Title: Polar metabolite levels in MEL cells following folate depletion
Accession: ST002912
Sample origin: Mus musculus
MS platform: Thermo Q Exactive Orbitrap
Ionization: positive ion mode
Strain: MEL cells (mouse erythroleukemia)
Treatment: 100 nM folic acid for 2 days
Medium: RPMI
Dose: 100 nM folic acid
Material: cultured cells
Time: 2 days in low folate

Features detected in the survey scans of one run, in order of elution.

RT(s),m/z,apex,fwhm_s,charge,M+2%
595,500.149,2.5e5,7,-,-
596,482.197,6.7e4,14,-,-
598,345.105,5.8e5,12,1,-
598,264.054,2.7e5,9,-,-
598,263.002,2.5e5,7,-,-
598,481.116,2.3e5,5,-,-
598,405.197,2.3e5,9,1,-
598,366.024,2.1e5,7,-,-
598,297.043,2.1e5,10,-,-
600,560.078,6.6e5,11,-,-
600,165.088,5.9e5,23,-,-
600,176.103,4.8e5,14,-,-
600,346.047,4.7e5,10,-,-
600,179.048,4.7e5,14,-,-
600,279.686,3.3e5,14,-,-
600,490.176,2.2e5,17,1,-
600,375.090,2.0e5,7,-,-
600,274.068,1.5e5,7,-,-
600,319.044,1.4e5,9,-,-
600,346.062,1.4e5,5,-,-
600,507.112,1.3e5,7,-,-
600,479.130,1.2e5,7,-,-
601,284.032,1.5e5,9,-,-
602,360.150,8.9e5,16,1,2
602,298.039,5.7e5,24,-,-
602,132.066,4.0e5,48,-,-
602,192.050,3.5e5,7,-,-
602,358.122,3.5e5,7,-,-
602,130.159,3.4e5,169,-,-
602,611.101,3.2e5,11,-,-
602,285.119,2.9e5,11,-,-
602,119.090,2.8e5,536,-,-
602,194.066,2.6e5,18,-,-
602,259.113,2.5e5,11,-,-
602,441.137,2.1e5,15,-,-
602,72.081,1.8e5,11,-,-
602,290.123,1.4e5,14,-,-
602,391.018,1.3e5,11,-,-
602,491.032,1.2e5,16,-,-
602,349.118,1.2e5,7,-,-
602,398.052,1.2e5,7,-,-
602,367.095,1.1e5,11,-,-
602,286.113,1.1e5,7,-,-
602,445.072,1.1e5,18,-,-
602,369.094,1.1e5,7,-,-
602,533.384,9.3e4,7,-,-
602,297.084,9.0e4,7,-,-
604,351.041,9.0e5,11,-,-
604,104.071,6.3e5,53,-,-
604,340.027,3.7e5,40,-,-
604,256.012,2.5e5,17,-,-
604,158.154,2.2e5,9,-,-
604,365.105,2.1e5,13,1,-
604,364.064,1.9e5,6,-,-
604,378.150,1.9e5,14,-,-
604,476.160,1.5e5,7,-,-
604,348.023,1.5e5,7,-,-
604,460.268,1.1e5,7,-,-
604,519.179,1.1e5,16,-,-
604,482.404,1.0e5,18,-,-
604,415.042,1.0e5,61,-,-
604,262.139,9.7e4,7,-,-
604,436.074,9.2e4,9,-,-
604,545.121,9.2e4,5,-,-
604,335.063,9.1e4,7,-,-
604,324.045,9.1e4,7,-,-
604,384.075,7.3e4,7,-,-
604,438.378,7.2e4,16,-,-
604,302.232,7.1e4,7,-,-
604,430.229,7.1e4,11,-,-
604,504.178,6.7e4,5,-,-
605,450.018,4.4e5,11,1,-
605,328.125,8.4e4,11,-,-
605,263.087,7.4e4,9,-,-
607,156.077,7.6e5,48,-,-
607,98.984,4.9e5,23,-,-
607,116.071,4.6e5,48,-,-
607,131.118,2.6e5,25,-,-
607,219.097,2.5e5,11,-,-
607,97.027,2.1e5,11,-,-
607,199.021,2.1e5,11,-,-
607,170.096,1.7e5,543,-,-
607,253.008,1.5e5,7,-,-
607,306.075,1.3e5,7,-,-
607,276.166,8.6e4,7,-,-
609,234.108,7.2e5,18,-,-
609,766.097,4.1e5,9,-,-
609,184.087,3.8e5,16,-,-
609,271.103,3.0e5,16,-,-
609,286.103,3.0e5,22,1,-
609,114.091,2.8e5,43,-,-
609,814.237,2.6e5,11,-,-
609,322.043,2.6e5,10,-,-
609,247.047,2.4e5,34,-,-
609,544.118,2.1e5,11,-,-
609,178.043,1.9e5,14,-,-
609,329.005,1.9e5,222,-,-
609,646.152,1.5e5,11,-,-
609,409.139,1.3e5,11,-,-
609,340.053,1.3e5,13,-,-
609,143.154,1.2e5,9,-,-
609,741.125,1.2e5,14,-,-
609,90.091,1.2e5,62,-,-
609,468.016,1.0e5,16,-,-
609,531.136,7.0e4,16,-,-
610,511.096,3.3e5,10,1,-
610,291.129,1.6e5,11,-,-
610,345.140,1.1e5,9,-,-
610,365.066,8.0e4,7,-,-
611,138.055,8.1e5,9,-,-
611,249.063,5.4e5,14,-,-
611,136.062,5.3e5,43,-,-
611,310.113,5.3e5,26,1,-
611,284.053,4.1e5,15,-,-
611,97.029,4.1e5,11,-,-
611,245.060,4.1e5,14,-,-
611,250.092,3.8e5,10,-,-
611,302.063,3.7e5,18,1,-
611,127.061,2.7e5,11,-,-
611,399.250,2.6e5,170,-,-
611,786.600,2.6e5,9,-,-
611,110.035,2.5e5,9,-,-
611,360.060,2.2e5,9,-,-
611,699.113,1.7e5,9,-,-
611,300.645,1.7e5,7,-,-
611,292.141,1.6e5,13,-,-
611,431.072,1.3e5,9,-,-
611,313.143,1.2e5,128,-,-
611,252.144,1.2e5,7,-,-
611,443.043,1.1e5,7,-,-
611,259.164,1.1e5,7,-,-
611,278.087,1.0e5,9,-,-
611,256.175,1.0e5,7,-,-
611,523.088,1.0e5,9,-,-
611,326.071,9.9e4,11,-,-
611,264.040,9.7e4,9,-,-
611,317.062,8.5e4,9,-,-
611,312.058,8.4e4,5,-,-
611,389.167,7.9e4,9,-,-
611,451.008,7.5e4,7,-,-
611,515.111,7.5e4,7,-,-
611,464.373,7.0e4,7,-,-
612,479.130,3.0e5,11,-,-
612,378.071,3.0e5,11,-,-
612,417.047,2.7e5,10,-,-
612,486.123,1.2e5,11,-,-
613,184.006,4.2e5,11,-,-
613,174.040,3.2e5,73,-,-
613,814.055,2.8e5,11,-,-
613,195.123,2.1e5,457,-,-
613,124.087,1.7e5,184,-,-
613,126.055,1.7e5,16,-,-
613,761.586,1.7e5,23,-,-
613,377.026,1.6e5,10,-,-
613,498.124,1.4e5,7,-,-
613,240.108,1.3e5,14,-,-
613,708.512,1.1e5,78,-,-
613,732.553,1.1e5,69,-,-
613,450.005,1.0e5,16,-,-
613,209.077,1.0e5,48,-,-
613,258.037,9.3e4,9,-,-
613,383.034,7.9e4,16,-,-
613,526.431,6.8e4,16,-,-
613,336.326,6.6e4,7,-,-
615,300.084,1.4e5,10,-,-
616,422.036,8.6e5,15,-,-
616,755.140,5.8e5,14,1,-
616,946.150,5.6e5,11,1,-
616,428.179,5.1e5,13,1,-
616,112.050,3.2e5,18,-,-
616,325.043,2.9e5,18,1,-
616,646.041,2.7e5,14,-,-
616,462.112,2.0e5,11,-,-
616,374.041,1.8e5,10,-,-
616,282.118,1.5e5,8,-,-
616,418.043,1.4e5,14,-,-
616,251.166,1.3e5,6,-,-
616,273.119,1.2e5,14,-,-
616,249.108,1.0e5,16,-,-
616,509.068,9.4e4,9,-,-
616,275.134,9.4e4,7,-,-
616,148.097,9.0e4,209,-,-
616,358.979,7.2e4,7,-,-
616,297.059,7.0e4,16,-,-
616,279.093,6.7e4,7,-,-
617,337.041,2.5e5,13,-,-
618,405.009,7.9e5,14,1,2
618,166.071,7.2e5,18,-,-
618,205.082,4.5e5,27,-,-
618,292.102,3.1e5,13,1,-
618,148.055,2.4e5,11,-,-
618,572.067,2.3e5,14,-,-
618,791.154,1.8e5,14,-,-
618,187.080,1.8e5,21,-,-
618,181.083,1.5e5,14,-,-
618,70.065,1.5e5,23,-,-
618,239.148,1.4e5,255,-,-
618,184.158,1.4e5,14,-,-
618,255.046,1.1e5,11,-,-
618,256.094,9.5e4,16,-,-
618,303.129,8.7e4,14,-,-
618,332.156,8.6e4,14,-,-
619,274.092,3.1e5,11,1,-
620,144.065,4.8e5,16,-,-
620,168.065,3.5e5,18,-,-
620,652.052,2.0e5,18,-,-
620,318.046,1.0e5,14,-,-
620,120.065,9.9e4,39,-,-
620,423.039,9.5e4,13,1,-
620,300.201,8.7e4,25,-,-
620,86.060,8.2e4,23,-,-
620,252.144,7.9e4,9,-,-
620,357.195,7.5e4,14,-,-
623,171.005,4.0e5,14,-,-
623,172.133,3.8e5,529,-,-
623,214.180,2.0e5,235,-,-
623,950.618,1.2e5,16,-,-
623,192.987,1.2e5,9,-,-
623,229.199,1.2e5,187,-,-
623,456.201,1.1e5,14,-,-
623,637.136,1.0e5,14,-,-
623,277.122,9.2e4,16,-,-
623,371.326,7.8e4,18,-,-
625,191.066,5.4e5,18,-,-
625,190.107,3.9e5,211,-,-
625,868.137,3.4e5,16,-,-
625,158.154,1.9e5,523,-,-
625,199.180,1.8e5,536,-,-
625,173.021,1.5e5,9,-,-
625,256.175,9.3e4,39,-,-
625,151.096,8.0e4,41,-,-
625,513.977,7.7e4,16,-,-
625,434.573,7.6e4,9,-,-
625,252.108,7.3e4,22,-,-
625,322.017,7.2e4,11,-,-
627,276.119,7.4e5,13,-,-
627,365.113,3.9e5,14,-,-
627,282.035,2.9e5,10,-,-
627,492.008,2.9e5,14,-,-
627,139.050,1.4e5,511,-,-
627,263.106,7.6e4,22,-,-
627,232.094,7.3e4,16,-,-
627,746.384,7.1e4,9,-,-
627,149.013,6.6e4,30,-,-
629,307.161,2.8e5,14,-,-
629,258.662,2.6e5,25,-,-
629,387.094,1.6e5,9,-,-
629,332.076,1.2e5,17,-,-
629,831.543,1.1e5,11,-,-
629,89.107,9.8e4,25,-,-
629,831.669,9.2e4,9,-,-
629,103.956,9.0e4,44,-,-
629,331.076,8.0e4,16,-,-
631,493.108,1.0e5,10,-,-
632,137.046,5.6e5,16,-,-
632,297.084,2.1e5,13,1,-
632,204.134,2.1e5,14,-,-
632,245.038,1.5e5,16,-,-
632,346.047,1.5e5,14,-,-
632,568.184,1.3e5,11,-,-
632,475.215,1.3e5,11,1,-
632,442.185,1.2e5,9,-,-
632,708.254,1.1e5,18,-,-
632,262.151,1.0e5,11,-,-
632,245.233,9.4e4,23,-,-
632,275.171,9.0e4,11,-,-
632,330.263,7.8e4,90,-,-
632,298.079,7.5e4,16,-,-
633,371.036,2.7e5,11,1,-
633,303.177,7.0e4,9,-,-
634,249.045,8.9e5,14,-,-
634,235.092,3.1e5,21,-,-
634,231.026,1.4e5,16,-,-
634,234.145,9.4e4,9,-,-
635,263.013,1.1e5,10,-,-
636,232.140,5.1e5,11,-,-
636,409.112,3.7e5,16,1,-
636,187.071,3.5e5,16,-,-
636,273.253,2.3e5,374,1,-
636,210.061,2.0e5,37,-,-
636,261.155,1.9e5,8,-,-
636,289.162,1.5e5,9,-,-
636,347.167,1.5e5,11,-,-
636,208.044,1.3e5,14,-,-
636,142.026,1.3e5,14,-,-
636,255.009,1.2e5,14,-,-
636,271.027,9.8e4,11,-,-
636,293.084,9.3e4,7,-,-
636,234.077,9.2e4,34,-,-
636,148.067,8.7e4,12,-,-
636,251.041,8.5e4,13,-,-
636,304.161,7.8e4,9,-,-
636,447.208,7.8e4,9,-,-
636,261.144,7.6e4,12,-,-
636,356.243,7.5e4,30,-,-
636,129.139,7.3e4,9,-,-
636,410.170,7.2e4,11,-,-
636,236.124,6.7e4,12,-,-
637,262.103,5.8e5,24,-,-
637,461.199,1.3e5,9,-,-
639,705.939,2.0e5,18,-,-
639,276.155,9.9e4,10,-,-
639,141.041,8.9e4,14,-,-
639,157.134,8.3e4,39,-,-
640,253.008,1.5e5,13,-,-
641,314.074,8.8e5,12,1,-
641,221.077,8.2e5,14,-,-
641,338.076,4.9e5,12,1,-
641,237.108,4.0e5,46,-,-
641,270.064,3.2e5,13,1,-
641,617.948,2.9e5,32,-,-
641,618.073,2.9e5,32,-,-
641,186.062,2.5e5,16,-,-
641,213.016,2.0e5,14,-,-
641,617.822,2.0e5,34,-,-
641,184.082,1.7e5,21,-,-
641,248.053,1.3e5,16,-,-
641,442.085,1.0e5,38,-,-
641,180.087,8.6e4,28,-,-
641,222.097,7.9e4,23,-,-
641,217.191,6.7e4,18,-,-
642,504.965,1.3e5,12,1,-
643,482.996,2.2e5,13,-,-
643,386.096,1.6e5,13,-,-
643,268.103,1.5e5,20,-,-
643,329.156,8.0e4,10,-,-
643,319.161,7.8e4,15,-,-
643,380.858,7.3e4,14,-,-
644,500.023,4.0e5,13,1,-
644,484.096,9.5e4,14,1,-
646,142.948,2.8e5,16,-,-
646,145.050,2.6e5,14,-,-
646,706.082,1.8e5,37,-,-
646,212.032,1.3e5,12,-,-
646,196.081,1.1e5,12,-,-
646,275.934,1.0e5,18,-,-
646,276.084,8.4e4,13,-,-
648,278.063,3.7e5,22,-,-
648,176.961,3.4e5,14,-,-
648,248.087,3.1e5,14,-,-
648,109.028,3.0e5,14,-,-
648,207.005,2.2e5,14,-,-
648,618.324,1.2e5,28,-,-
648,241.154,1.0e5,206,-,-
648,430.862,9.7e4,9,-,-
648,256.928,7.4e4,9,-,-
648,298.992,7.0e4,16,-,-
648,240.925,6.6e4,9,-,-
649,283.019,5.5e5,18,1,-
649,306.095,2.9e5,16,1,-
650,357.055,3.7e5,9,1,-
650,618.199,2.1e5,30,-,-
650,388.030,1.8e5,13,1,-
650,171.005,1.8e5,14,-,-
650,380.131,1.6e5,12,-,-
650,253.103,1.6e5,17,-,-
650,854.121,1.4e5,16,-,-
650,263.053,1.0e5,10,-,-
655,225.016,2.5e5,14,-,-
655,746.098,2.2e5,14,-,-
655,210.076,2.1e5,25,-,-
655,313.029,1.9e5,16,-,-
655,214.002,1.8e5,14,-,-
655,243.133,1.8e5,11,-,-
655,725.926,1.6e5,11,-,-
655,741.902,1.5e5,14,-,-
655,152.071,1.4e5,16,-,-
655,432.129,1.2e5,13,-,-
655,198.076,1.1e5,14,-,-
655,262.139,1.1e5,11,-,-
655,419.106,1.0e5,41,-,-
655,342.103,9.1e4,11,-,-
655,302.063,8.6e4,13,-,-
655,198.112,7.2e4,30,-,-
655,247.166,7.1e4,34,-,-
656,260.196,6.6e5,15,1,-
656,290.063,1.3e5,13,-,-
656,389.130,1.1e5,11,-,-
656,492.241,6.6e4,9,-,-
657,444.101,2.8e5,36,1,-
657,244.190,2.0e5,474,-,-
657,447.067,2.0e5,13,-,-
657,428.106,1.7e5,13,-,-
657,706.369,1.6e5,32,-,-
657,663.994,1.5e5,9,-,-
657,255.027,1.3e5,16,-,-
657,308.075,1.1e5,14,-,-
657,186.196,8.3e4,39,-,-
657,230.139,8.0e4,196,-,-
658,301.070,9.5e4,11,-,-
659,627.948,7.1e5,16,1,18
659,643.926,4.2e5,18,-,-
659,177.958,3.8e5,30,-,-
659,218.984,3.7e5,30,-,-
659,219.005,3.1e5,16,-,-
659,768.031,2.4e5,11,-,-
659,706.225,2.4e5,30,-,-
659,136.931,2.0e5,28,-,-
659,198.097,1.9e5,16,-,-
659,798.042,1.1e5,14,-,-
